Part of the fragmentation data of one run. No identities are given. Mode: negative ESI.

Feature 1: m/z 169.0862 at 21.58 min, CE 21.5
Mass: 69.9527 69.9570 83.0487 123.0806 125.0598 125.0960 169.0860
int: 16 33 6 5 13 100 35

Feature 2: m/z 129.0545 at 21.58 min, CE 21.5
Mass: 84.9369 85.0279 99.9241 101.0230 123.8422 129.0541
int: 37 100 95 39 24 50

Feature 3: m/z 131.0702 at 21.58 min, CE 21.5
Mass: 52.0401 59.0124 67.0080 85.0642 87.0437 98.9377 99.9243 113.9250 131.0701
int: 4 6 4 14 34 10 35 100 21

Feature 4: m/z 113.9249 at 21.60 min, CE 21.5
Mass: 59.0486 66.8908 68.9943 69.9976 97.9300 113.9249
int: 2 1 61 56 14 100

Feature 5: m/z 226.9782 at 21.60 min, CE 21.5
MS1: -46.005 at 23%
Mass: 68.9942 112.9842 115.9194 158.9740 191.1425 209.1185
int: 7 100 5 6 4 4

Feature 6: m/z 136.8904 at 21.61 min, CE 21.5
Mass: 75.8898 93.0331 108.0201 136.8905
int: 3 30 2 100

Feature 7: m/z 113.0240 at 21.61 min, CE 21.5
Mass: 68.9943
int: 100

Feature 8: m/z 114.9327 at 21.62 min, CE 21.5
Mass: 68.9943 71.0486 97.9299 99.9244 114.9328
int: 22 1 11 65 100

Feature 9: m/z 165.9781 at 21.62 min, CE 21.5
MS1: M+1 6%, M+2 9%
Mass: 50.0537 70.0789 70.0833 96.0707 127.9894 165.9781
int: 1 5 4 1 1 100

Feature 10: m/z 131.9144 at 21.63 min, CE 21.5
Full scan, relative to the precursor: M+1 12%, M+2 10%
Mass: 99.9244 100.9322 115.9194
int: 8 6 100

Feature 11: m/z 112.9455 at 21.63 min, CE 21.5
Mass: 68.9943
int: 100

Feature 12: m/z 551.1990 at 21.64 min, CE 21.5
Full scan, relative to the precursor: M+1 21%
Mass: 58.9111 68.9941 78.9224 112.9843 302.7201 514.3403
int: 2 8 3 100 3 3

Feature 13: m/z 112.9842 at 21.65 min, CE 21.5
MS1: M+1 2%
Mass: 68.9943 112.9842
int: 100 9

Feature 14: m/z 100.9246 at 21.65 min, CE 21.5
Mass: 70.1646 100.9246
int: 7 100

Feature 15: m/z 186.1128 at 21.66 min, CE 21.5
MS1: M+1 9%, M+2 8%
Mass: 53.0050 67.9008 70.0564 70.0607 108.8502 125.0959 139.8880 141.9037 142.8972 158.8922 186.1128
int: 3 2 20 6 2 53 5 3 13 23 100

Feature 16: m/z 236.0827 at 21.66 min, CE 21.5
Mass: 87.9240 91.9301 103.9188 107.9252 133.9773 135.9935 174.0090 176.0249 178.0403 190.9275 203.7890 203.9408 204.9393 236.0830
int: 8 28 25 8 10 9 28 78 100 12 8 18 15 22

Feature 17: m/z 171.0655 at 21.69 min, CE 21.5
Mass: 109.0646 127.0753 127.1115 171.0659
int: 14 100 19 56

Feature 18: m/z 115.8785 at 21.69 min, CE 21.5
Mass: 70.5825 99.9243 115.8770
int: 11 100 5

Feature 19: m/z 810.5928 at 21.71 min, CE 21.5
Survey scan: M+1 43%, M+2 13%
Mass: 100.9321 115.9194 158.9744
int: 17 41 100

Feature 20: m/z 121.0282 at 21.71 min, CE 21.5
Mass: 70.0914 94.0285 121.0282
int: 27 3 100

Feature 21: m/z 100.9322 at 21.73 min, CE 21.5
Mass: 83.9294 100.9322
int: 1 100

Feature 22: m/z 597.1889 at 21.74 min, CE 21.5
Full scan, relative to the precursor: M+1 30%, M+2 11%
Mass: 57.0617 96.8597 100.9323 112.9844 115.9193 150.0121 158.9745 467.6917
int: 3 3 16 15 45 3 100 3

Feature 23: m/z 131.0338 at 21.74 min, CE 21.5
Mass: 60.9567 70.9337 85.0642 87.0436 98.9377 99.9243 102.0712 113.9249 131.0335
int: 4 3 4 27 11 29 3 100 7

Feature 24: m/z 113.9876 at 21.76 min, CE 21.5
Mass: 59.0487 68.9943 69.9976 97.9298 113.9875
int: 3 100 92 29 19

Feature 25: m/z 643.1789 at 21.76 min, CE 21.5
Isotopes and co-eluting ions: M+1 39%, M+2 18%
Mass: 100.9320 115.9194 158.9744 288.9422 302.2057 318.7992 398.2712 624.3572
int: 22 41 100 3 3 3 3 3

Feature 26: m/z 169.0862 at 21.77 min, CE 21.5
Mass: 52.9241 71.0486 97.0645 125.0513 125.0596 125.0958 169.0861
int: 4 7 14 5 13 100 48

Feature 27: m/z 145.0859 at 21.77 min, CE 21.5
Mass: 83.0487 99.9243 100.9322 101.0593 101.9321 115.9194 116.9196 116.9274
int: 2 4 38 3 4 100 10 4

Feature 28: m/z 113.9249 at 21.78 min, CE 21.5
Mass: 57.0330 59.0486 68.9943 69.9976 70.9709 70.9750 97.9298 113.9249
int: 1 2 49 40 1 2 13 100

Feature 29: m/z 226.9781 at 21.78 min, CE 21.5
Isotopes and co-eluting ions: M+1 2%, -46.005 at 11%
Mass: 68.9943 112.9842 158.9744
int: 7 100 3

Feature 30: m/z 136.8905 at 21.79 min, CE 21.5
Mass: 54.0017 93.0332 108.8989 136.8905
int: 2 16 2 100

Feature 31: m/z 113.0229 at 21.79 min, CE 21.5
Mass: 68.9942
int: 100

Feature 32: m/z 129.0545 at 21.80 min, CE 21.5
Mass: 67.0970 71.0777 71.0827 71.0860 83.1130 84.9371 85.0280 99.9244 101.0225 129.0544
int: 16 25 43 32 15 28 54 100 17 23

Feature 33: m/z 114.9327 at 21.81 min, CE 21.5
Mass: 68.9942 70.0815 97.9298 99.9243 114.9327
int: 15 8 11 80 100

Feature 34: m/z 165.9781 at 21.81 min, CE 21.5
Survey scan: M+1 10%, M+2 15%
Mass: 74.8751 143.0136 165.9780
int: 1 1 100

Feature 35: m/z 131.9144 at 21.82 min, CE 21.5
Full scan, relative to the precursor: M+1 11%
Mass: 99.9244 100.9322 115.9194
int: 7 5 100

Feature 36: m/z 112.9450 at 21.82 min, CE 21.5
Mass: 68.9942
int: 100

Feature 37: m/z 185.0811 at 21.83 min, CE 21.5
Mass: 85.9903 116.9271 123.0799 125.0959 138.8894 140.8664 140.8988 141.0547 141.0910 141.9030 156.8938 167.0706 185.0812
int: 5 5 9 17 6 5 67 6 41 7 100 6 46

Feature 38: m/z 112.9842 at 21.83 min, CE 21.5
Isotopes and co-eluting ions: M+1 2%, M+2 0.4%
Mass: 68.9942 112.9842
int: 100 10

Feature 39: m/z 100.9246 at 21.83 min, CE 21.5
Mass: 99.9243 100.9246 100.9321 100.9662
int: 27 25 100 1

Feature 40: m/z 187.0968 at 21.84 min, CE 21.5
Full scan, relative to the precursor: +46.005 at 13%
Mass: 59.0122 99.9246 115.9194 116.9269 125.0959 126.0991 142.8973 143.0701 143.8976 158.8917 159.8929 180.8042 185.0107 187.0969
int: 3 4 4 3 51 2 13 3 17 23 30 2 2 100

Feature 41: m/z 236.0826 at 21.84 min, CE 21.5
Mass: 87.9238 91.9300 103.9188 107.9251 133.9768 174.0086 176.0242 178.0399 203.9402 204.9403 236.0830
int: 9 26 30 14 6 22 76 100 14 22 24

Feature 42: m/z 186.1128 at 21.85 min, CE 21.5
Mass: 61.0261 113.0448 115.0978 125.0959 142.8969 158.8922 186.1127
int: 3 3 3 50 18 27 100

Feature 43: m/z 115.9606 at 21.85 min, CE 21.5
Mass: 99.9243 115.9601
int: 100 5

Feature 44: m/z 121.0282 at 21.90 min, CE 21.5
Mass: 94.0284 121.0281
int: 3 100

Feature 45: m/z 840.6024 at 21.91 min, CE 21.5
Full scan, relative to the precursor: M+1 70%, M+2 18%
Mass: 100.9321 115.9193 158.9745
int: 17 38 100

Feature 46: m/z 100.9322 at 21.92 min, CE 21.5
Mass: 99.9243 100.8979 100.9246 100.9321
int: 26 1 25 100

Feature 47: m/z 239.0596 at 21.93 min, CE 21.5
Mass: 50.0715 69.9080 195.1383 206.9414 223.0278 224.0289
int: 3 30 21 4 100 3

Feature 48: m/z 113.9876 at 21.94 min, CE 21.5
Mass: 57.0331 59.0487 68.9942 69.9976 97.9299 113.9876
int: 3 3 100 81 26 19

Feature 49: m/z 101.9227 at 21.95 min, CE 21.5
Mass: 99.9243 101.9227
int: 90 100

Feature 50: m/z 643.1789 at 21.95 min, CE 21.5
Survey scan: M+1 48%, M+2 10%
Mass: 57.0514 70.9213 100.9321 115.9194 158.9745 225.7647 237.1476 278.3475 292.2653 379.9222
int: 5 25 17 46 100 5 7 6 7 6

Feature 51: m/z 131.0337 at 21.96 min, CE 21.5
Mass: 59.0122 85.0644 87.0436 98.9376 99.9245 113.9249 131.0339
int: 4 7 26 4 28 100 15

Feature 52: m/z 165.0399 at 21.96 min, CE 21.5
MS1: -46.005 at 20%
Mass: 73.0834 117.1349 121.0283 125.0791 149.0086 165.0397
int: 4 4 30 5 100 63

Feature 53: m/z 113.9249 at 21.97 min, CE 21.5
Mass: 57.0330 59.0486 68.9942 69.9976 97.9298 113.9249
int: 1 3 49 41 15 100

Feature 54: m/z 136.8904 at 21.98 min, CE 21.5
Mass: 54.2474 56.2728 70.8127 70.8169 93.0331 136.8905
int: 1 1 4 4 16 100

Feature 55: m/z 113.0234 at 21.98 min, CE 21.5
Mass: 68.9942
int: 100

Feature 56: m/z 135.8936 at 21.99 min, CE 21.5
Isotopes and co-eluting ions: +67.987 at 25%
Mass: 93.0332 108.0926 135.8935
int: 6 4 100

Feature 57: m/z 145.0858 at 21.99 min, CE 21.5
Mass: 71.0821 71.0856 83.0487 99.9243 100.9322 101.0592 101.9325 115.9194 116.9194 116.9271
int: 2 2 4 5 66 3 7 100 10 5

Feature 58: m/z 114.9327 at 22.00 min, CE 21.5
Mass: 68.9943 97.9299 99.9243 114.9328
int: 16 11 69 100

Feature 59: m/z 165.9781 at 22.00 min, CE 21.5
Mass: 60.0298 122.0233 150.0087 165.9781
int: 1 1 3 100

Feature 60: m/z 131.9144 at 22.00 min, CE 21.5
Mass: 99.9244 100.9322 115.9194
int: 6 6 100

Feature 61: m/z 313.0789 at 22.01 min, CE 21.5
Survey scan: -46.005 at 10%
Mass: 53.9208 75.0073 91.0206 106.9634 133.0445 163.8379 216.1969 222.1294 255.2330 295.3538 297.0465
int: 3 39 100 3 3 3 3 3 8 3 5

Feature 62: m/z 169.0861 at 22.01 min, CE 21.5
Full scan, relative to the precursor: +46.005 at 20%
Mass: 53.0691 71.0487 97.0642 119.1617 125.0592 125.0958 169.0860
int: 6 11 14 5 13 100 40

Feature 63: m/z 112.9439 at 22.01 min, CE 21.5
Mass: 68.9942
int: 100

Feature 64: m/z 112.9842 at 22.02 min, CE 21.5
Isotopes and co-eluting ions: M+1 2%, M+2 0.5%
Mass: 68.9942 112.9843
int: 100 9

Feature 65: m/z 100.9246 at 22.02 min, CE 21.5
Mass: 99.9243 100.9023 100.9246 100.9321 100.9667
int: 33 1 31 100 1

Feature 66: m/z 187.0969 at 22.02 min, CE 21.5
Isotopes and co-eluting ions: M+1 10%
Mass: 59.0123 70.9037 99.9244 113.9245 115.9191 123.9351 125.0959 126.0992 142.8972 143.1059 143.8980 158.8922 159.8925 187.0969
int: 3 9 2 2 2 2 49 2 12 2 12 15 17 100

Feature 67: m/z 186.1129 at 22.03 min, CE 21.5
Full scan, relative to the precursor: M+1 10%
Mass: 56.0517 59.0123 69.9653 125.0959 139.8877 142.8967 158.8922 169.0865 186.1127
int: 2 3 2 61 5 13 17 3 100

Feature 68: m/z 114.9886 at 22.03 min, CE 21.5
Mass: 68.9942 97.9299 99.9243 114.9878
int: 21 13 100 2

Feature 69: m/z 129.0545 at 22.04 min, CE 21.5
Mass: 70.9566 84.9373 85.0281 99.9244 101.0232 129.0545
int: 86 21 52 100 23 21

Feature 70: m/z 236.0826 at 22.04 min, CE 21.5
Mass: 69.9523 69.9567 91.9298 103.9188 104.9266 107.9250 162.8914 174.0085 176.0243 178.0399 185.1678 203.9410 204.9408 236.0824
int: 53 28 28 26 9 10 9 26 84 100 9 10 12 33

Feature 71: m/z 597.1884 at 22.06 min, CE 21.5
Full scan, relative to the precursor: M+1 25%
Mass: 70.8765 100.9321 112.9841 115.9195 158.9744 352.3965 434.5239 463.6616 510.0838
int: 4 18 13 40 100 4 5 5 4

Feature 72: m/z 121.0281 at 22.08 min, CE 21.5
Mass: 79.9488 94.0284 109.0823 121.0281
int: 2 6 3 100

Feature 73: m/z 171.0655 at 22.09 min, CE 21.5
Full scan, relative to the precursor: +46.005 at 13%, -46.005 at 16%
Mass: 70.8851 86.8700 127.0753 127.1114 171.0652
int: 58 10 100 18 79

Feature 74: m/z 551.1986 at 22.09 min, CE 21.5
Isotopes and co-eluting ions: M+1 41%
Mass: 65.9522 68.9943 112.9842 115.9017 230.1812 230.7692 366.2241
int: 2 10 100 2 2 3 3

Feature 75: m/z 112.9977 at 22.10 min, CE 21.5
Mass: 68.9942
int: 100

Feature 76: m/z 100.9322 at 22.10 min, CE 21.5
Mass: 83.9295 100.9321
int: 1 100

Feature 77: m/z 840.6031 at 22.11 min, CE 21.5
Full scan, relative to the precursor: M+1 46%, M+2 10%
Mass: 100.9322 115.9193 158.9744 279.2329 353.3424
int: 15 45 100 16 5

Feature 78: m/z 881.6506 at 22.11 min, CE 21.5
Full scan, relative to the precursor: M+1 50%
Mass: 66.9258 70.0655 110.1062 165.8405 213.2105 574.8094 674.0848 769.1371
int: 10 100 10 9 8 10 11 12

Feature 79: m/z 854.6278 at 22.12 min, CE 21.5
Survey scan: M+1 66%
Mass: 70.9724 70.9767 89.0226 94.9611 107.0999 113.0228 127.8755 279.2330 367.3564 561.1243 592.4055 646.6138 808.6676 854.6281
int: 8 7 4 6 3 3 3 71 17 3 3 5 16 100

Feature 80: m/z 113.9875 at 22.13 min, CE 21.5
Mass: 59.0486 68.9943 69.9976 97.9298 113.9876
int: 3 100 90 23 20

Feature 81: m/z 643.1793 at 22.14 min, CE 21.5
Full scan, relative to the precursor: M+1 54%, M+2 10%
Mass: 100.9322 112.9840 115.9192 158.9744 631.3978
int: 23 2 43 100 2

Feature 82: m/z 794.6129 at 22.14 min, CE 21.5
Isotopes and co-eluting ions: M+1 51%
Mass: 68.9943 112.9843 379.3671 401.8930
int: 9 100 3 3

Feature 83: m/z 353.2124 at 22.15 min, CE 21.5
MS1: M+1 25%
Mass: 53.0265 71.0518 71.0560 89.9271 306.7079 353.2124
int: 3 6 6 2 3 100

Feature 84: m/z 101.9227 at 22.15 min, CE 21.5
Mass: 57.0329 99.9243 101.9226
int: 3 100 81

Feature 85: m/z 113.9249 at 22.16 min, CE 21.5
Mass: 59.0486 68.9942 69.9976 87.9580 97.9299 113.9249
int: 2 53 48 1 11 100

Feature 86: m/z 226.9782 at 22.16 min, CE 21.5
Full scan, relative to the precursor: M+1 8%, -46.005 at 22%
Mass: 52.9348 68.9942 112.9842 115.9192 140.9014 158.9753
int: 2 7 100 4 2 3

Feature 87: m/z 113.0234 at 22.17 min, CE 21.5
Mass: 68.9942
int: 100

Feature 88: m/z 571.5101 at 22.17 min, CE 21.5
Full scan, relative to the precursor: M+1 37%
Mass: 66.0560 68.9953 83.0973 112.8618 253.7355 316.6988 527.5178 571.5099
int: 1 1 1 1 2 2 11 100

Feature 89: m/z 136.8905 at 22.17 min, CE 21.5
Mass: 54.0253 93.0331 109.0281 135.0871 136.8905
int: 4 51 3 4 100

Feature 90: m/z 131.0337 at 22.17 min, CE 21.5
Mass: 85.0643 87.0437 98.9380 99.9244 113.9249 131.0336
int: 12 31 5 19 100 15

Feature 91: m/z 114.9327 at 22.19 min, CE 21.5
Mass: 68.9942 71.0490 97.9299 99.9243 114.9327
int: 23 2 13 76 100

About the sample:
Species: Solanum lycopersicum
Acquired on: Thermo Q Exactive Plus Orbitrap
Preparation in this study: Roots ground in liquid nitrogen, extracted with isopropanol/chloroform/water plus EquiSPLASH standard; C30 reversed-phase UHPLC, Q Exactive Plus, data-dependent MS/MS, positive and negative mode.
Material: roots
Method: C30 reversed phase, negative mode
Extract: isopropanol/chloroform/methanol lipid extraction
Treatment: hypoxia (48 h waterlogging)
Strain: Moneymaker
Title: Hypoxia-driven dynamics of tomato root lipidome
